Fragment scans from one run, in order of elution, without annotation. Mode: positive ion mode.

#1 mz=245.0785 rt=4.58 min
[144.0326, 116]
[162.0923, 179]
[167.0081, 115]
[181.1535, 103]
[202.9124, 110]
[223.0108, 104]
[226.0602, 110]
[245.0809, 999]

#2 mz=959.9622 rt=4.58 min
[288.0498, 301]
[478.8105, 195]
[482.8491, 205]
[489.9182, 171]
[495.7720, 223]
[531.2181, 143]
[579.0043, 208]
[755.7263, 211]
[913.5344, 177]
[941.8800, 199]
[943.3430, 189]
[957.9851, 354]
[958.0276, 146]
[959.9549, 999]

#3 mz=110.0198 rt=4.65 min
[87.0036, 999]
[88.0054, 335]
[90.0617, 468]
[110.0218, 369]

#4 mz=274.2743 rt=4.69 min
[109.1027, 130]
[147.1216, 111]
[148.9872, 115]
[155.1049, 98]
[158.9706, 33]
[162.0101, 109]
[219.1367, 73]
[231.9434, 99]
[255.0746, 132]
[255.2507, 78]
[257.9740, 99]
[270.1073, 77]
[272.2609, 73]
[274.2714, 999]

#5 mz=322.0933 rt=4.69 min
[91.0569, 305]
[127.1492, 142]
[171.1410, 199]
[179.0967, 155]
[184.0417, 199]
[184.9315, 153]
[187.0188, 150]
[188.0177, 153]
[221.1642, 218]
[253.0127, 190]
[280.8293, 144]
[299.1758, 192]
[302.1093, 170]
[322.0964, 999]

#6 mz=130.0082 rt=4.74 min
[129.9323, 104]
[130.0074, 999]
[130.0665, 129]
[130.0865, 142]
[130.1607, 222]

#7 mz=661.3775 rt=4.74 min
[163.0710, 166]
[165.0771, 209]
[177.0854, 269]
[207.0947, 525]
[239.1254, 756]
[253.1499, 174]
[254.1385, 197]
[283.1517, 587]
[299.9310, 176]
[315.1763, 504]
[359.2083, 999]
[597.3095, 497]
[629.3470, 885]
[630.3454, 205]

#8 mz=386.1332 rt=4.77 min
[105.0687, 78]
[155.1153, 124]
[200.1046, 108]
[208.0890, 87]
[230.1116, 157]
[231.1207, 106]
[297.2417, 108]
[320.1442, 106]
[345.1140, 88]
[351.3033, 115]
[351.8919, 136]
[362.9417, 103]
[368.2317, 84]
[386.1284, 999]

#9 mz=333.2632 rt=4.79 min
[84.9541, 265]
[95.0822, 305]
[100.9904, 259]
[107.0658, 184]
[107.0838, 282]
[137.0980, 300]
[149.0570, 179]
[182.1213, 164]
[185.1514, 199]
[200.1342, 204]
[279.2278, 999]
[280.2295, 314]
[297.2370, 340]
[299.1796, 225]

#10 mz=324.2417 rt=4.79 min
[103.0786, 45]
[154.0790, 32]
[236.1129, 29]
[262.9377, 23]
[280.1817, 187]
[282.8508, 18]
[284.1498, 29]
[285.2850, 42]
[289.2477, 37]
[302.6862, 8]
[309.2372, 24]
[315.9128, 29]
[322.1169, 19]
[324.2435, 999]

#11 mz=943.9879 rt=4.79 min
[263.1573, 576]
[277.1326, 858]
[301.8757, 956]
[459.1870, 825]
[557.9683, 532]
[618.0377, 836]
[700.5602, 923]
[723.1968, 489]
[727.9203, 456]
[737.8029, 999]
[766.7681, 521]
[885.8457, 413]
[886.8551, 423]
[942.3950, 597]

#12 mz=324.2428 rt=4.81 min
[121.1188, 93]
[133.9676, 102]
[175.1274, 137]
[177.1001, 153]
[212.1697, 94]
[223.1053, 103]
[225.1148, 113]
[228.1225, 85]
[280.1731, 196]
[303.0558, 116]
[313.8952, 94]
[324.2436, 999]

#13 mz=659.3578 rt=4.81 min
[177.0862, 999]
[195.8990, 325]
[207.0950, 809]
[220.9673, 297]
[226.0303, 301]
[270.9193, 412]
[301.1671, 380]
[315.1923, 380]
[331.0955, 325]
[424.0052, 274]
[434.9193, 278]
[476.2365, 527]
[502.2562, 357]
[621.1091, 281]

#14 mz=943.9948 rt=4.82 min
[241.0446, 197]
[341.3779, 312]
[359.2155, 115]
[372.8391, 124]
[405.2211, 162]
[475.1163, 122]
[493.1062, 133]
[502.0137, 115]
[538.0223, 155]
[637.9032, 177]
[686.7734, 124]
[712.6328, 124]
[895.8596, 148]
[943.9905, 999]

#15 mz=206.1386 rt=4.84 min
[84.9619, 87]
[128.0691, 73]
[147.9467, 77]
[154.9642, 79]
[163.9427, 100]
[206.1368, 999]

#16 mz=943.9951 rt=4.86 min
[296.2074, 228]
[337.1591, 212]
[361.0714, 146]
[372.9547, 157]
[519.2071, 162]
[574.8925, 230]
[587.0731, 152]
[622.0742, 144]
[650.7574, 131]
[810.3531, 217]
[838.9742, 131]
[846.7883, 146]
[880.8940, 139]
[943.9868, 999]

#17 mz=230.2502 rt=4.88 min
[107.0826, 157]
[148.0860, 121]
[196.9829, 104]
[230.2481, 999]

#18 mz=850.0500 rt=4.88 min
[184.0739, 405]
[267.9079, 209]
[292.8377, 295]
[292.9321, 183]
[299.9278, 183]
[320.2367, 335]
[370.9732, 179]
[451.9454, 305]
[454.9707, 232]
[456.9612, 226]
[675.9737, 372]
[714.3871, 179]
[748.9691, 166]
[808.0160, 999]

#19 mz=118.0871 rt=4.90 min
[94.0079, 163]
[118.0863, 999]

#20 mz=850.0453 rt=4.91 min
[129.0485, 177]
[207.0972, 142]
[269.1346, 226]
[306.9883, 219]
[310.1632, 186]
[345.9263, 133]
[374.7733, 135]
[398.2485, 242]
[450.1769, 156]
[505.1747, 140]
[518.0162, 144]
[775.0893, 158]
[808.0083, 999]
[809.9908, 189]

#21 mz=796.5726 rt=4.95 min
[292.2011, 34]
[293.1834, 31]
[302.1851, 80]
[376.2578, 999]
[377.2615, 141]
[378.2601, 35]
[394.2747, 27]
[395.2766, 24]
[421.3165, 820]
[422.3186, 244]

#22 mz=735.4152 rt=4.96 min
[177.0864, 505]
[177.1346, 218]
[207.0992, 458]
[223.1281, 198]
[254.1325, 227]
[279.1076, 249]
[283.1487, 877]
[329.1852, 632]
[359.2045, 999]
[376.2649, 231]
[398.1537, 198]
[551.2777, 338]
[607.1926, 227]
[673.3726, 432]

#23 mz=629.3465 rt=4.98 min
[156.9816, 219]
[177.0880, 216]
[178.0864, 519]
[207.0964, 999]
[283.1461, 566]
[284.1544, 412]
[291.1274, 172]
[301.1437, 397]
[315.1737, 509]
[331.0057, 196]
[406.8850, 266]
[426.2159, 198]
[445.0389, 284]
[539.2694, 261]

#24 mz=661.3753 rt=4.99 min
[177.0859, 477]
[178.0917, 80]
[207.0940, 449]
[208.1056, 74]
[253.1341, 44]
[253.1566, 48]
[283.1548, 713]
[284.1497, 184]
[301.1733, 49]
[301.2505, 54]
[315.1767, 999]
[316.1781, 129]
[572.4164, 44]
[629.3380, 50]

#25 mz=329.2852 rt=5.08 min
[121.0243, 210]
[137.0089, 210]
[140.1526, 192]
[178.0871, 170]
[207.0983, 354]
[209.1165, 218]
[227.0932, 172]
[243.0632, 202]
[246.0066, 177]
[268.0540, 172]
[283.1541, 233]
[285.8382, 180]
[313.2194, 212]
[329.2805, 999]

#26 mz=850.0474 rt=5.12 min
[299.9245, 377]
[307.2646, 216]
[389.8900, 186]
[460.9798, 306]
[485.1725, 186]
[544.9184, 201]
[641.0153, 186]
[723.2427, 182]
[750.1815, 263]
[775.4943, 220]
[807.9086, 226]
[807.9888, 999]
[808.9913, 514]
[850.0598, 495]

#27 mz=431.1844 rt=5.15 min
[154.0106, 174]
[173.1057, 239]
[177.0896, 371]
[207.0989, 513]
[280.0953, 177]
[283.1475, 999]
[325.1992, 359]
[329.1862, 379]
[330.2092, 199]
[353.8359, 179]
[373.2280, 179]
[377.2155, 214]
[415.2067, 491]
[431.1861, 653]

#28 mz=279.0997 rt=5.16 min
[113.0951, 105]
[127.1410, 72]
[149.0232, 109]
[189.9518, 45]
[197.1478, 38]
[206.9603, 60]
[233.1323, 72]
[239.1291, 63]
[239.9906, 90]
[260.0995, 45]
[263.1596, 61]
[279.0974, 999]

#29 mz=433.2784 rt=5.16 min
[111.0410, 124]
[119.0847, 999]
[120.0873, 164]
[135.0798, 342]
[177.0832, 155]
[177.1013, 111]
[207.0950, 101]
[253.1387, 118]
[281.1327, 243]
[283.1511, 304]
[325.1935, 194]
[401.2793, 105]
[415.2133, 891]
[416.2112, 114]

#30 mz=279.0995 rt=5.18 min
[119.0825, 43]
[211.0143, 31]
[212.9435, 34]
[261.2354, 22]
[262.2219, 31]
[277.2154, 27]
[279.0986, 999]

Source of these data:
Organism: Homo sapiens
MS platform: maXis
Study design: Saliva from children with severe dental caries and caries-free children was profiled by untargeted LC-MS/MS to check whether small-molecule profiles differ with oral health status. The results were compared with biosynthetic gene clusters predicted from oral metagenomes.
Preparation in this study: Saliva extracted with methanol-water (4:1); reverse-phase C18 LC-MS/MS, positive electrospray ionisation, maXis QTOF; features processed with MZmine2 and GNPS.
Run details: dentition stage: Mixed; clinical group: healthy, caries free; material: saliva; method: C18 reverse phase, ESI positive, maXis; extract: methanol-water (4:1)
Study: Children Saliva
Accession: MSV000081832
